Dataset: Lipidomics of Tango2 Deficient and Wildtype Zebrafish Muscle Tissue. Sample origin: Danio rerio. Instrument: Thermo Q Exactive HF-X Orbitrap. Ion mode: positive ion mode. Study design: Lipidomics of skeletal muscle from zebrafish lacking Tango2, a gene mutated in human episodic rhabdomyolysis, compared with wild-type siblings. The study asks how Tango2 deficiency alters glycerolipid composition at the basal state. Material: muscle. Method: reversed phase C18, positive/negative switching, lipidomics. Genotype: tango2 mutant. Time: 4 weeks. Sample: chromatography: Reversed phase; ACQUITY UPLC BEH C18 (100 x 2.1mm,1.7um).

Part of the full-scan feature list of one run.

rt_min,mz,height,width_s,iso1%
12.81,1500.3011,3.5e6,9,-
12.81,619.5658,3.4e6,12,-
12.81,697.5748,3.0e6,8,-
12.81,905.6637,2.1e6,7,-
12.83,841.6334,9.8e6,17,62
12.83,819.7131,6.2e6,9,-
12.83,861.7418,4.4e6,13,-
12.83,502.3109,2.8e6,165,-
12.83,790.5642,2.5e6,66,-
12.86,794.6875,4.3e7,7,55
12.86,944.7346,4.3e7,7,66
12.86,812.6999,3.4e7,5,56
12.86,877.6896,2.8e7,5,64
12.86,810.6602,1.6e7,9,49
12.86,817.6533,1.6e7,7,60
12.86,930.7534,1.6e7,5,70
12.86,511.3997,1.4e7,7,-
12.86,900.7085,1.3e7,15,78
12.86,929.7348,1.1e7,7,-
12.86,981.2804,1.1e7,144,97
12.86,974.7559,9.8e6,8,61
12.86,335.2580,8.0e6,7,-
12.86,607.5666,7.9e6,7,-
12.86,853.6714,7.3e6,5,85
12.86,853.7277,5.7e6,15,60
12.86,970.7881,5.4e6,7,66
12.86,972.8011,5.1e6,7,-
12.86,857.6068,4.5e6,19,-
12.86,1000.7711,4.4e6,5,-
12.86,611.4670,3.8e6,9,-
12.86,614.6199,3.5e6,13,-
12.86,935.7644,3.2e6,42,-
12.86,815.6180,2.6e6,12,-
12.86,1503.4097,2.2e6,101,-
12.86,1872.5054,2.0e6,81,-
12.86,904.7582,2.0e6,9,-
12.88,832.6794,4.7e7,7,53
12.88,668.6558,3.4e7,13,53
12.88,644.6346,2.8e7,13,51
12.88,675.5926,2.4e7,7,49
12.88,831.7231,1.1e7,13,-
12.88,662.6452,8.1e6,12,55
12.88,633.6383,7.8e6,8,-
12.88,591.4413,5.7e6,15,42
12.88,407.3156,3.8e6,7,-
12.88,874.7409,3.7e6,12,66
12.88,682.6535,3.0e6,17,-
12.88,981.7730,2.7e6,5,-
12.88,986.7791,1.8e6,7,-
12.90,650.6451,2.4e7,12,47
12.90,943.6802,1.9e7,8,67
12.90,959.6534,1.0e7,5,59
12.90,694.6714,9.0e6,15,45
12.90,712.6812,6.3e6,13,54
12.90,278.2844,5.8e6,9,-
12.90,994.7528,4.1e6,7,-
12.90,914.7734,2.9e6,15,-
12.92,817.7162,2.2e7,7,-
12.92,883.6229,1.0e7,8,-
12.92,565.4257,1.0e7,13,39
12.92,993.6958,6.5e6,7,68
12.92,643.4724,6.1e6,8,55
12.92,813.5700,6.1e6,7,62
12.92,642.6170,5.9e6,5,-
12.92,880.7494,4.6e6,21,-
12.92,947.7253,2.9e6,5,-
12.95,269.2266,4.0e7,7,21
12.95,581.4571,1.4e7,7,50
12.95,881.6639,1.1e7,13,59
12.95,860.6844,6.7e6,11,-
12.95,836.7222,2.7e6,5,-
12.95,932.7328,2.5e6,9,-
12.95,549.4103,2.5e6,5,-
12.95,897.7555,2.2e6,11,84
12.95,677.6638,2.2e6,12,-
12.95,213.1640,1.9e6,5,-
12.97,624.6297,2.0e7,7,44
12.97,517.4258,1.5e7,8,35
12.97,606.6188,1.2e7,8,47
12.97,817.6309,1.0e7,11,61
12.97,795.6508,8.4e6,11,59
12.97,918.7182,6.9e6,7,-
12.97,901.6929,6.4e6,5,-
12.97,698.6659,6.3e6,7,48
12.97,833.6058,3.8e6,9,-
12.97,690.6382,2.8e6,9,-
12.97,684.6245,2.2e6,8,-
12.97,835.7239,2.1e6,9,-
12.99,786.6629,6.7e6,24,-
12.99,923.7715,6.1e6,16,71
12.99,674.6650,4.2e6,12,-
12.99,832.7224,2.6e6,12,-
12.99,809.7059,2.6e6,9,-
13.01,824.6751,3.3e7,12,56
13.01,903.7037,1.7e7,7,70
13.01,949.7873,6.7e6,13,72
13.01,1647.4517,4.0e6,165,-
13.01,1720.4697,2.7e6,144,-
13.01,529.4254,2.6e6,21,-
13.01,807.6495,2.5e6,21,-
